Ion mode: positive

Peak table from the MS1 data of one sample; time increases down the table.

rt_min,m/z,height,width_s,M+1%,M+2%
0.07,158.002,2.2e1,7,-,-
0.12,102.018,1.4e1,9,-,-
0.18,142.965,1.8e1,10,-,-
0.19,117.942,1.8e1,5,-,-
0.22,143.956,1.7e1,6,-,-
0.25,117.937,2.1e1,9,-,-
0.26,158.003,2.5e1,6,-,-
0.31,102.018,1.8e1,13,-,-
0.32,143.965,2.1e1,3,-,-
0.32,158.000,1.8e1,4,-,-
0.34,143.960,1.9e1,7,-,-
0.36,158.963,7.8e1,6,-,-
0.39,186.952,2.2e1,4,-,-
0.40,112.961,1.2e1,5,-,-
0.45,143.963,1.6e1,4,-,-
0.46,145.931,2.3e1,7,-,-
0.50,186.952,2.6e1,6,-,-
0.53,143.961,2.2e1,4,-,-
0.54,102.014,1.3e1,7,-,-
0.55,135.951,1.3e1,6,-,-
0.56,139.968,1.6e1,5,-,-
0.56,118.945,1.2e1,4,-,-
0.58,142.960,1.4e1,6,-,-
0.61,186.962,2.4e1,4,-,-
0.61,143.957,1.7e1,4,-,-
0.63,117.938,2.2e1,5,-,-
0.64,186.956,2.1e1,4,-,-
0.64,142.966,1.3e1,2,-,-
0.69,330.834,2.7e1,3,-,-
0.70,100.029,5.7e1,5,-,-
0.70,559.802,3.6e1,3,-,-
0.70,130.019,3.4e1,4,-,-
0.70,538.841,3.1e1,3,-,-
0.70,539.852,2.1e1,3,-,-
0.70,600.761,2.0e1,3,-,-
0.70,156.017,2.0e1,4,-,-
0.70,812.742,1.8e1,4,-,-
0.70,1098.692,1.7e1,3,-,-
0.71,614.825,7.5e1,4,-,-
0.71,481.821,6.7e1,3,-,-
0.71,110.320,5.1e1,3,-,-
0.71,123.045,5.0e1,4,-,-
0.71,185.957,4.9e1,3,-,-
0.71,558.797,3.9e1,3,-,-
0.71,682.766,3.8e1,3,-,-
0.71,152.034,3.5e1,4,-,-
0.71,241.991,3.3e1,4,-,-
0.71,105.010,3.0e1,4,-,-
0.71,983.704,2.1e1,2,-,-
0.71,110.769,2.1e1,3,-,-
0.71,884.227,1.9e1,3,-,-
0.71,1070.672,1.4e1,3,-,-
0.72,556.823,7.6e1,3,-,-
0.72,498.870,6.7e1,4,-,-
0.72,483.819,6.0e1,3,-,-
0.72,785.749,5.9e1,3,-,-
0.72,442.845,5.0e1,4,-,-
0.72,445.803,4.7e1,4,-,-
0.72,117.948,4.2e1,4,-,-
0.72,263.921,4.2e1,3,-,-
0.72,367.854,4.0e1,4,-,-
0.72,133.002,3.9e1,4,-,-
0.72,786.737,3.8e1,4,-,-
0.72,725.806,3.5e1,3,-,-
0.72,752.782,3.4e1,4,-,-
0.72,116.990,3.3e1,4,-,-
0.72,680.775,3.3e1,4,-,-
0.72,153.036,2.9e1,4,-,-
0.72,110.548,2.6e1,3,-,-
0.72,815.731,2.5e1,3,-,-
0.72,233.917,2.4e1,4,-,-
0.73,215.907,7.4e1,4,-,-
0.73,557.815,7.3e1,3,-,-
0.73,528.845,6.7e1,3,-,-
0.73,300.889,6.3e1,4,-,-
0.73,110.265,3.0e1,3,-,-
0.73,867.763,2.7e1,3,-,-
0.73,218.977,1.7e1,4,-,-
0.74,512.779,2.9e1,5,-,-
0.74,265.919,2.8e1,3,-,-
0.79,1186.309,6.1e1,2,-,-
0.85,131.056,5.5e1,4,-,-
0.86,320.950,2.4e1,3,-,-
0.87,252.967,7.1e1,4,-,-
0.87,199.039,4.1e1,4,-,-
0.89,513.086,5.0e1,3,-,-
0.91,1201.128,4.9e1,5,-,-
0.91,120.072,4.1e1,4,-,-
0.92,163.060,7.3e1,4,-,-
0.92,184.074,4.3e1,9,-,-
0.92,104.076,3.8e1,2,-,-
0.92,541.095,3.0e1,3,-,-
0.92,191.101,2.8e1,3,-,-
0.93,332.115,6.4e1,3,-,-
0.93,525.621,5.3e1,2,-,-
0.93,618.189,5.2e1,2,-,-
0.93,115.042,4.0e1,3,-,-
0.94,367.087,7.6e1,3,-,-
0.94,725.136,7.1e1,3,-,-
0.94,1227.250,4.2e1,3,-,-
